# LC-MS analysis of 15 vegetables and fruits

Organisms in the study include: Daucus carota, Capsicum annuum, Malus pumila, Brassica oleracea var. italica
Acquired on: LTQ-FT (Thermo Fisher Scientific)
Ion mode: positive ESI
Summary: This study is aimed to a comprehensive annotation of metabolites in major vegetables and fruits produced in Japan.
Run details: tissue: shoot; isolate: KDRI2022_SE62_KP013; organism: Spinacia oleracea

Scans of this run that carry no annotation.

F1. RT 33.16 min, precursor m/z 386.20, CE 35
114.89		8.38
178.93		8.79
206.58		8.59
223.12		10.61
236.89		12.61
258.83		24.65
294.97		100.00
368.14		39.31
368.79		42.99
377.02		25.32

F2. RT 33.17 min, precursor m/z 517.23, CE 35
223.09		46.90
385.19		100.00
442.30		49.24
451.14		35.77
459.24		79.25
467.22		26.88
485.37		40.97
499.18		22.58
500.12		28.32
508.82		93.99

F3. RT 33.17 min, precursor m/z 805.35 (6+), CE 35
785.93		16.06
791.85		56.01
794.85		100.00
920.88		16.86
927.01		18.16
936.10		15.97
939.62		15.61
943.72		24.72
1115.78		14.18
1149.66		27.08

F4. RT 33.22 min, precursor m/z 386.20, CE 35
223.06		14.34
224.13		16.10
236.76		25.05
258.87		19.73
294.94		100.00
350.34		14.42
368.05		38.48
368.87		54.64
370.01		19.51
376.64		27.76

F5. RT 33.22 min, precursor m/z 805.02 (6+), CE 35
787.09		15.27
789.00		19.45
791.99		54.39
794.89		100.00
920.23		18.44
921.25		21.07
927.84		14.45
931.66		12.98
943.48		18.90
944.28		13.00

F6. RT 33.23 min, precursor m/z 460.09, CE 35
146.86		100.00
255.98		2.27
338.86		55.37
424.20		2.53
442.05		4.84
450.45		5.47

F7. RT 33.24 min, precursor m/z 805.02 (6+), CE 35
791.85		46.36
794.98		100.00
912.95		8.75
917.72		9.03
920.69		9.45
922.85		9.67
927.03		11.86
930.74		9.90
940.80		8.95
943.89		23.91

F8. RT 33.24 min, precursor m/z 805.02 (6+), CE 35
787.21		12.81
789.02		22.74
790.16		14.01
791.95		45.80
794.79		100.00
920.61		16.42
921.59		13.35
926.84		10.72
936.53		12.76
943.88		20.57

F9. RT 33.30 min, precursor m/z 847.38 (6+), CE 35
829.67		37.01
837.00		74.17
956.56		45.24
975.99		59.57
979.20		60.01
982.05		100.00
982.68		50.15
996.96		46.00
1002.09		67.87
1004.32		87.94

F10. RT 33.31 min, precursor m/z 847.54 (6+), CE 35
834.39		42.55
837.29		39.67
976.08		39.53
978.36		52.15
979.21		94.63
981.77		69.14
982.58		100.00
997.22		41.97
1002.46		91.50
1004.68		53.61

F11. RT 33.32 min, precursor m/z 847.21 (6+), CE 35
834.40		30.59
973.19		38.09
978.89		63.09
979.66		34.16
982.19		100.00
991.46		40.19
998.92		32.06
1002.31		55.08
1003.76		32.62
1004.58		58.84

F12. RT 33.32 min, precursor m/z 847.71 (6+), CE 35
834.04		47.41
975.52		53.71
978.27		33.40
979.21		71.09
982.26		100.00
997.53		31.52
998.79		31.47
1002.54		66.55
1004.17		74.95
1004.96		54.30

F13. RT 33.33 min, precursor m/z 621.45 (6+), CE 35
611.16		75.88
612.53		72.36
711.08		44.17
713.10		36.99
714.42		42.85
716.63		77.00
719.41		66.11
720.23		100.00
722.92		48.56
726.19		50.54

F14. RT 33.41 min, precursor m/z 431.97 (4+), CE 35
280.26		38.43
389.72		53.52
415.61		83.40
423.31		52.69
521.56		91.80
527.07		47.44
535.41		37.04
540.46		51.66
574.97		100.00
583.96		99.22

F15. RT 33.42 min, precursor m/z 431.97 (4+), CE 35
280.22		33.79
389.78		57.76
415.80		100.00
521.57		69.78
527.85		29.81
535.50		32.13
540.50		45.14
574.85		57.57
575.59		39.04
583.97		84.13

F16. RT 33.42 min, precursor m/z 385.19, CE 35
144.88		7.54
183.01		14.12
205.15		14.01
211.11		6.02
223.14		100.00
272.16		9.64
289.15		13.38
331.18		5.94
349.01		34.47
367.10		43.31

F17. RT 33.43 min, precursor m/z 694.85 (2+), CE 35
359.17		23.91
529.32		8.97
592.93		30.05
628.43		25.46
633.18		7.41
642.43		100.00
676.44		6.68
828.32		7.53
1030.42		64.60
1031.53		16.82

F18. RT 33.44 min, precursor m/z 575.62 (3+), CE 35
274.22		5.89
373.23		5.94
527.50		12.54
559.33		4.74
584.03		12.51
677.03		50.63
726.60		100.00
790.46		26.59
791.08		19.37
1166.47		4.38

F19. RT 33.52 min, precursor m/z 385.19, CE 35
144.93		7.22
183.04		9.46
205.03		11.90
211.00		4.99
223.04		100.00
241.07		5.15
272.14		8.34
289.01		12.19
349.05		24.02
367.10		40.11

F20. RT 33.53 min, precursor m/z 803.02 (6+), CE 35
789.57		66.21
792.08		68.02
913.81		62.74
914.69		72.02
918.29		87.35
924.33		59.52
937.27		94.63
940.23		81.01
941.08		100.00
1111.96		93.51

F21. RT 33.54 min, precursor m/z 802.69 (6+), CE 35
792.33		73.68
889.38		62.26
913.96		69.58
916.98		59.18
918.36		87.89
923.55		60.25
936.94		81.59
940.66		100.00
1111.48		83.30
1126.07		57.67

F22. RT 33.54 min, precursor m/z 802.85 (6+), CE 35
790.24		59.18
792.56		63.04
917.10		50.24
918.35		65.53
923.67		64.65
936.87		37.45
940.59		100.00
948.92		42.50
1111.31		43.68
1126.66		35.86

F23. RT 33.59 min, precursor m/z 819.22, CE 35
318.08		11.04
333.15		100.00
494.97		43.41
656.89		41.97
718.50		2.14
722.25		2.12
785.92		3.55
800.32		2.85
802.82		2.06
807.87		5.90

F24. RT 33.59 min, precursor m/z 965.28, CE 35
749.49		32.69
805.37		17.18
896.20		27.88
912.94		28.61
921.07		35.13
936.22		25.05
946.39		17.66
949.41		100.00
951.90		55.18
953.09		68.55

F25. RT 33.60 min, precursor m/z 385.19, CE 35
183.06		8.40
205.14		8.50
210.98		8.71
223.10		100.00
272.19		8.51
289.17		10.19
349.11		27.15
367.19		36.62
375.76		7.07
376.56		6.05

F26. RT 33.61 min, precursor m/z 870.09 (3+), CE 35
769.91		100.00
797.65		54.79
803.61		39.79
834.51		12.81
858.18		8.40
970.19		19.04
1005.63		23.27
1070.28		10.59
1153.99		16.13
1154.64		20.13

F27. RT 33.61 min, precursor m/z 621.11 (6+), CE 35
611.13		91.99
699.70		57.62
711.11		40.82
714.33		37.77
716.22		56.15
716.93		38.40
719.57		77.88
720.30		100.00
722.63		37.79
726.22		37.62

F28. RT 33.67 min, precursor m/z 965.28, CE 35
347.10		31.71
781.50		17.32
833.17		20.89
851.26		14.54
929.54		45.75
944.54		45.04
946.17		100.00
948.35		43.14
952.21		84.03
953.14		49.39

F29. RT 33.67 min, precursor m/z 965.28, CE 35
634.45		7.47
891.45		11.38
908.55		6.82
915.26		11.80
925.38		17.76
946.60		16.11
948.59		10.10
950.10		40.26
951.70		7.13
953.62		100.00

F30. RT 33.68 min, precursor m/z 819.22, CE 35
317.09		2.04
318.07		7.49
333.08		100.00
461.32		12.73
495.03		55.37
656.93		48.85
800.27		3.25
801.39		2.70
802.85		3.59
810.08		2.84

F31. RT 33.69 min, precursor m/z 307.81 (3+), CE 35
282.60		2.51
298.59		6.49
347.19		3.19
397.72		2.91
411.84		100.00
425.90		10.75

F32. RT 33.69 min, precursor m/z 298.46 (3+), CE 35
273.21		7.66
282.63		16.56
289.27		16.04
292.84		2.52
347.21		8.36
387.92		2.34
397.96		2.31
411.89		100.00
425.85		24.01

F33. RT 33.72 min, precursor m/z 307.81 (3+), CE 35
282.54		2.47
298.54		5.64
347.28		2.72
397.84		4.27
411.84		100.00
425.97		9.39

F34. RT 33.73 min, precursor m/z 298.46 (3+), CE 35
273.26		6.02
282.57		16.49
283.45		2.13
289.27		14.71
292.95		2.03
347.32		10.55
387.76		2.22
403.43		3.24
411.85		100.00
425.82		24.46

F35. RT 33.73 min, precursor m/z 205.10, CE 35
187.97		100.00

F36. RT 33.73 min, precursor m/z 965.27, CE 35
347.14		32.15
689.33		34.52
741.99		36.60
802.60		51.81
829.90		71.00
938.92		67.63
947.40		41.02
952.31		50.59
953.13		100.00
953.84		29.96

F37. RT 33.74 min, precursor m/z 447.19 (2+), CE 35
401.89		2.18
403.08		2.71
410.45		25.78
411.38		34.30
415.89		11.94
424.39		86.62
425.42		2.80
433.38		100.00
438.45		27.51
439.23		2.52

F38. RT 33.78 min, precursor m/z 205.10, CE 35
187.98		100.00

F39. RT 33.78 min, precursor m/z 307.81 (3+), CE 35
298.58		5.66
347.32		3.44
397.87		4.40
411.84		100.00
425.93		9.83

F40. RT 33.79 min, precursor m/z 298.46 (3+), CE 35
273.24		5.82
282.59		15.12
283.58		2.19
289.22		13.78
347.19		8.15
347.82		2.77
387.88		2.76
397.93		2.73
411.84		100.00
425.86		24.40

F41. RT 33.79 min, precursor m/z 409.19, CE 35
145.89		3.24
187.97		28.93
204.97		100.00
223.13		2.52
227.97		3.63
334.04		3.28
391.06		5.33
392.06		6.02

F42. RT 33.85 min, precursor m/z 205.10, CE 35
187.97		100.00

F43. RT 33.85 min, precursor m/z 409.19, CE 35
145.98		3.23
187.97		34.89
205.00		100.00

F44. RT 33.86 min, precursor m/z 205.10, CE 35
188.19		4.77
189.00		100.00

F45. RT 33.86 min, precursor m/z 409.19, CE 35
145.96		4.19
187.98		37.26
189.00		28.56
204.93		100.00
206.01		98.39
392.06		9.11
393.09		6.19
395.39		3.20
401.59		4.47
402.27		3.59

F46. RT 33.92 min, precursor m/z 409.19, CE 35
145.91		3.38
187.95		35.28
204.96		100.00

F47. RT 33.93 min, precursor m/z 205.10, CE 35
188.93		100.00

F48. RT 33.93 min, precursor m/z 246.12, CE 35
202.16		28.49
209.17		30.25
215.25		28.17
218.14		30.59
219.11		26.54
222.88		61.13
228.17		48.71
229.02		45.07
236.88		100.00
237.57		37.65

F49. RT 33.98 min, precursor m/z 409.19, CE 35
146.99		2.93
187.95		32.42
188.94		27.39
205.00		100.00
205.94		89.26
392.09		5.10
393.14		3.95

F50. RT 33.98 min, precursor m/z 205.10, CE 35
188.96		100.00

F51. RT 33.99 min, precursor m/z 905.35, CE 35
310.97		50.44
323.19		57.81
341.08		92.04
520.94		63.82
676.51		74.90
684.66		39.09
742.93		40.04
852.24		42.77
886.54		100.00
887.38		71.09

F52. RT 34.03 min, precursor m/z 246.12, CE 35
201.09		22.01
209.36		14.44
218.10		16.87
219.01		13.78
219.62		10.50
222.79		34.57
223.75		21.08
228.06		35.01
234.05		8.86
237.14		100.00

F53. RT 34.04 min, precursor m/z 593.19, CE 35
187.93		45.73
204.92		100.00
575.21		4.55
576.15		2.28

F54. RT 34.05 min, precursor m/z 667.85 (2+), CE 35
351.19		18.52
463.12		100.00
534.56		16.91
608.37		16.76
650.15		17.08
659.13		87.65
736.44		12.63
837.43		34.30
966.42		17.31
1067.45		18.87

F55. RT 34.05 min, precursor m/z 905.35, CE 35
291.12		23.60
311.09		75.15
323.04		51.32
341.11		100.00
520.85		69.38
724.60		40.36
829.99		22.72
856.71		27.27
869.50		23.78
887.33		66.16

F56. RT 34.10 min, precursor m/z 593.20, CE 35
188.02		49.95
204.96		100.00
575.22		2.48

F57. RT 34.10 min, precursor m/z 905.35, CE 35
311.09		100.00
323.07		41.48
341.11		65.33
358.56		20.32
521.06		58.25
724.85		43.43
743.11		16.33
773.42		31.98
886.80		36.35
887.46		38.35

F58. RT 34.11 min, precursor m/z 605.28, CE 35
229.12		31.27
245.11		3.04
271.08		3.46
326.17		2.83
361.11		100.00
458.22		6.31
473.18		62.65
515.19		14.26
587.18		2.72

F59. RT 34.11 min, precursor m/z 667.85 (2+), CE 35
351.15		23.77
463.11		70.70
480.13		18.66
534.51		18.41
608.37		24.62
650.22		20.64
659.09		100.00
837.43		47.17
966.39		23.43
1067.45		25.44

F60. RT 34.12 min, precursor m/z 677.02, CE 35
260.19		24.76
399.01		7.94
417.07		14.65
502.13		10.97
512.17		22.25
530.12		100.00
531.17		27.76
588.21		10.25
658.37		11.64
659.24		8.70

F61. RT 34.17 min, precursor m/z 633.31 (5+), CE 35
593.88		13.29
597.53		50.44
607.15		17.79
621.05		16.78
623.31		11.89
717.87		77.44
720.65		11.77
742.02		10.54
745.67		17.08
746.58		100.00

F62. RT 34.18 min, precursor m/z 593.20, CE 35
187.94		46.12
204.94		100.00
344.14		2.37
575.10		2.43

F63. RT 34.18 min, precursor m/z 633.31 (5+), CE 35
593.83		13.84
597.51		44.36
607.05		14.40
623.15		23.95
713.58		16.50
717.98		83.84
720.59		13.93
742.34		13.57
746.00		21.40
746.62		100.00

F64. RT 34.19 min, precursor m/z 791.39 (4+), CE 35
742.14		37.26
746.47		100.00
754.21		64.60
758.58		76.86
763.11		51.27
778.70		58.98
780.35		41.36
956.53		48.39
968.08		36.30
973.62		29.83

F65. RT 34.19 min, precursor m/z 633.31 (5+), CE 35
594.24		22.22
597.37		52.83
621.17		31.35
623.27		18.14
713.53		15.82
718.12		100.00
745.34		14.29
746.16		24.76
746.82		98.63
763.19		15.21

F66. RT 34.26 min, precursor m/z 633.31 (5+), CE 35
596.18		9.11
597.47		32.84
607.34		10.46
610.85		16.86
621.08		17.25
622.98		11.05
717.94		44.26
720.63		11.83
742.25		11.47
746.49		100.00

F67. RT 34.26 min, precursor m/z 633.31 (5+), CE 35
597.54		44.58
610.86		10.30
621.16		20.15
623.23		18.33
624.59		14.14
713.76		13.50
717.96		65.09
745.44		11.65
746.63		100.00
763.20		10.24

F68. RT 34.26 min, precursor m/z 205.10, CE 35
187.95		100.00

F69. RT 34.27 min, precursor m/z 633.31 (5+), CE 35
593.97		17.36
597.61		50.49
607.33		12.22
610.74		12.29
620.99		16.56
623.07		12.30
713.97		12.17
718.06		100.00
746.59		99.90
747.60		12.77

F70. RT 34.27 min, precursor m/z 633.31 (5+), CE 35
596.37		12.57
597.46		48.51
603.45		9.88
607.15		16.15
610.80		15.09
620.97		23.17
717.88		79.15
730.77		10.60
742.11		23.28
746.48		100.00

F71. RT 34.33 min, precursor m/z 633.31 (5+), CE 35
594.01		11.07
597.65		32.81
607.11		13.02
610.90		11.20
621.08		17.19
623.15		11.22
717.98		69.48
742.10		10.57
745.40		17.74
746.56		100.00

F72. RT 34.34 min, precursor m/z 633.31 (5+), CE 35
593.85		14.34
597.47		60.06
610.81		23.16
621.00		24.22
623.12		19.63
713.65		15.39
717.98		91.70
742.20		10.54
745.72		18.31
746.62		100.00

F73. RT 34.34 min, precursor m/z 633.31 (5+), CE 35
597.44		61.38
607.20		20.78
620.98		13.88
713.40		19.62
717.83		79.74
741.05		11.79
744.96		12.78
746.50		100.00
749.12		12.19
763.08		13.23

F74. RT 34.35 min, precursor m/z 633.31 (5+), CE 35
596.70		13.20
597.61		54.93
611.04		17.10
620.86		15.31
623.11		23.65
713.39		14.15
718.11		72.36
742.22		19.84
746.10		13.20
746.79		100.00

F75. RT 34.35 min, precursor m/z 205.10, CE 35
187.95		100.00

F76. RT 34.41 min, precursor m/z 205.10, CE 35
187.96		100.00

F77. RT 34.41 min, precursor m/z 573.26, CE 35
181.99		12.41
187.99		33.74
205.01		58.94
351.16		46.73
358.15		68.31
359.28		9.83
369.15		100.00
425.22		20.26
554.33		9.98
555.23		12.02

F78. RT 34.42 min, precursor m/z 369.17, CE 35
182.02		22.28
333.24		2.38
336.74		18.97
351.07		100.00

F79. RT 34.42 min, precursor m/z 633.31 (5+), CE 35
596.28		14.23
597.54		52.34
610.67		15.81
621.26		15.28
622.80		14.66
717.82		68.16
720.56		12.93
745.34		17.82
746.48		100.00
749.18		12.84

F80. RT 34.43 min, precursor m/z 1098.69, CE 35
490.91		35.55
605.96		100.00
607.09		22.47
805.83		38.21
806.68		20.00
980.56		44.48
981.59		20.30
1066.77		44.38
1068.67		34.91
1072.16		36.99

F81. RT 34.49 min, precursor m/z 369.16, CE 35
181.92		22.84
333.14		3.40
336.80		19.10
351.08		100.00

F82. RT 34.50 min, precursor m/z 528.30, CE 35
169.02		7.59
196.94		14.26
286.11		100.00
439.18		15.12
510.21		4.34

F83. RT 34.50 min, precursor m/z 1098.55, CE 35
597.96		100.00
606.03		99.95
806.20		58.54
980.54		57.57
981.65		41.70
1066.60		56.84
1068.54		40.60
1069.86		47.41
1071.94		59.13
1075.26		63.48

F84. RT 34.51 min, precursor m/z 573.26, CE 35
182.03		11.90
188.08		15.72
205.04		34.77
336.91		12.33
351.15		54.44
358.16		68.85
359.16		12.93
369.10		100.00
425.23		27.64
555.22		19.63

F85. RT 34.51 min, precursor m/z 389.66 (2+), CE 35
199.94		19.04
217.00		55.76
375.76		8.54
381.03		37.23
434.21		8.22
544.23		12.43
545.30		12.40
562.17		100.00
563.23		9.81
588.25		7.48

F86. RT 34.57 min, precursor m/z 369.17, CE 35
182.03		21.51
333.10		2.86
336.76		19.49
351.06		100.00

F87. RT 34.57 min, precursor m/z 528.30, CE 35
168.98		10.17
197.07		13.76
286.11		100.00
439.25		19.18
510.25		5.04

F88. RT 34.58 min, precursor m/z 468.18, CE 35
338.12		100.00
450.17		10.47

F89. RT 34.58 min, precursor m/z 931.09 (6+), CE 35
907.49		34.33
912.33		37.67
1074.68		34.69
1083.82		73.83
1090.69		23.19
1094.48		100.00
1101.56		22.11
1242.53		26.76
1311.11		36.89
1311.81		35.47

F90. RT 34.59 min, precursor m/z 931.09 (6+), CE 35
907.43		36.16
912.22		33.81
1054.69		21.52
1074.64		21.24
1083.76		64.99
1084.51		28.98
1090.85		27.61
1094.34		100.00
1241.78		26.29
1311.46		42.41

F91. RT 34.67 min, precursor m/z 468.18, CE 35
338.10		100.00
450.25		11.81

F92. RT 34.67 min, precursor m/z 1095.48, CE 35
490.86		45.04
598.05		100.00
755.43		22.00
798.23		40.11
980.59		46.48
1067.23		28.96
1068.72		81.84
1072.26		26.49
1075.89		32.45
1079.55		34.45

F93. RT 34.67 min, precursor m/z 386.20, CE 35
272.96		42.11
294.93		89.94
300.91		44.82
308.10		38.35
343.23		100.00
364.67		38.23
368.08		69.92
368.98		81.74
376.74		49.19
377.57		49.63

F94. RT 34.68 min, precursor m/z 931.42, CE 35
519.00		19.71
620.78		16.28
626.10		20.78
768.52		17.11
826.07		33.67
904.69		20.58
907.57		100.00
909.23		47.95
912.20		80.71
915.35		15.87

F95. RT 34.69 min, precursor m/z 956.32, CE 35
308.11		100.00
732.45		30.86
808.73		20.15
884.67		26.51
899.24		33.23
920.77		23.10
922.72		22.49
938.26		23.52
941.37		23.07
942.26		25.88

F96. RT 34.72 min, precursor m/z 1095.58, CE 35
491.01		56.54
540.36		31.88
598.05		100.00
755.46		26.12
797.98		21.11
980.51		53.27
1066.64		24.89
1068.60		55.96
1072.41		70.31
1081.37		24.16

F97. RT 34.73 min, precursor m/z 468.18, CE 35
338.14		100.00
450.27		10.68
451.22		2.07

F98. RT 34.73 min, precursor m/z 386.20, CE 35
272.17		40.75
273.20		59.47
294.90		32.30
310.31		44.92
311.19		33.89
343.20		79.39
369.12		25.02
374.39		39.79
376.64		100.00
377.30		63.09

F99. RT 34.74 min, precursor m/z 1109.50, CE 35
490.90		92.33
540.34		37.67
605.85		100.00
606.60		44.85
806.12		84.47
980.57		75.00
1077.55		74.90
1079.51		91.60
1080.39		50.88
1083.59		77.98

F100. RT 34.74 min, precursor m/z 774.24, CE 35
308.14		18.20
486.05		8.58
507.37		16.42
672.99		10.33
691.60		9.85
694.10		100.00
709.00		9.73
744.78		8.86
749.67		12.41
756.04		12.10

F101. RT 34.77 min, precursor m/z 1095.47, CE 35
490.77		41.43
540.61		38.60
597.81		96.78
598.50		38.50
798.01		66.99
980.59		58.64
1066.69		86.57
1068.70		100.00
1072.46		44.36
1075.65		33.84

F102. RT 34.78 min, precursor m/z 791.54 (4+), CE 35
768.35		14.83
771.09		23.13
775.50		100.00
951.18		15.15
963.38		16.38
964.11		21.37
1000.45		29.49
1006.32		16.50
1010.58		17.10
1011.24		9.47

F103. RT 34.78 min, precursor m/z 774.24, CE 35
694.10		100.00
701.08		8.98
708.32		14.12
730.25		10.62
738.10		10.53
742.91		17.88
748.90		25.05
750.86		9.91
756.51		33.79
762.22		8.69

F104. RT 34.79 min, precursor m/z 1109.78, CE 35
490.80		36.99
598.12		51.86
606.02		100.00
806.17		78.91
980.56		52.25
981.56		27.22
1077.71		35.55
1079.47		28.76
1080.35		77.20
1087.03		37.06

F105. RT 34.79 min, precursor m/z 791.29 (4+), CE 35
763.90		13.09
771.00		30.30
772.62		15.64
775.42		100.00
780.01		17.71
951.50		30.64
963.75		41.09
1000.43		30.91
1006.81		15.75
1010.52		20.15

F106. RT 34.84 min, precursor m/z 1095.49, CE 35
490.86		43.77
597.96		100.00
598.89		22.25
798.02		35.47
980.63		45.04
1047.45		27.59
1063.23		46.36
1066.81		37.30
1068.96		42.60
1072.33		53.52

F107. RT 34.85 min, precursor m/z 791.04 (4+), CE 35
771.13		20.68
775.41		100.00
780.09		12.65
951.21		19.53
963.32		14.83
964.01		28.52
1000.18		21.45
1000.86		19.95
1010.55		13.66
1011.16		13.00

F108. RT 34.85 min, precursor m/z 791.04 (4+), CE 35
770.95		35.11
775.47		100.00
951.17		16.59
951.92		19.14
963.94		30.64
1000.34		27.88
1001.15		13.28
1005.67		11.46
1010.58		14.23
1011.26		11.02

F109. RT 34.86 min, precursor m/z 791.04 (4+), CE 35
770.74		13.96
775.59		100.00
951.20		14.70
951.90		19.58
963.48		20.98
964.28		25.34
1000.42		29.37
1001.34		13.51
1006.37		13.57
1010.80		21.24

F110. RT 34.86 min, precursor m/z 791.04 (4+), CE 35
768.26		15.19
770.83		26.03
775.36		100.00
779.94		17.08
951.40		45.12
963.84		36.28
994.69		16.56
1000.76		29.08
1006.77		18.43
1010.70		36.23

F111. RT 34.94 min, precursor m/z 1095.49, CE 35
491.05		34.38
540.58		26.95
598.02		100.00
980.71		31.84
1063.61		30.66
1065.11		26.39
1066.80		33.08
1068.74		56.84
1072.14		31.67
1072.80		23.55

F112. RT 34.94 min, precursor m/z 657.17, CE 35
308.19		2.46
326.24		3.75
333.08		100.00
441.13		53.22
494.96		70.51
639.23		2.81

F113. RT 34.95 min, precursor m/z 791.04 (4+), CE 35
770.83		23.80
775.49		100.00
951.62		20.40
963.78		30.08
964.48		17.09
1000.20		18.33
1000.96		14.65
1006.74		14.43
1010.45		14.33
1011.23		14.77

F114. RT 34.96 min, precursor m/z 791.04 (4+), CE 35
763.92		14.77
768.19		12.92
771.04		23.57
775.42		100.00
780.08		13.88
951.49		25.93
963.48		24.58
964.19		16.58
1000.38		37.65
1010.62		24.41

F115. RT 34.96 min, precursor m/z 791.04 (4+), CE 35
770.75		18.52
771.38		16.26
775.47		100.00
951.34		23.78
963.92		44.75
1000.39		32.10
1001.13		11.91
1006.37		13.79
1010.67		31.25
1011.51		12.63

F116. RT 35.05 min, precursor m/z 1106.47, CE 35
490.75		30.59
598.05		100.00
755.38		24.48
798.16		38.04
980.56		37.55
981.72		23.90
1077.84		31.76
1079.67		62.50
1083.20		20.97
1087.03		22.79

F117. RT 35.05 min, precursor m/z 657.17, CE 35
333.11		100.00
441.17		3.41
494.96		72.31

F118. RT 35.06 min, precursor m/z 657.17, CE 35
333.14		90.38
334.19		99.56
441.15		11.94
442.19		3.78
482.24		2.40
495.02		31.59
496.07		100.00
640.36		3.13
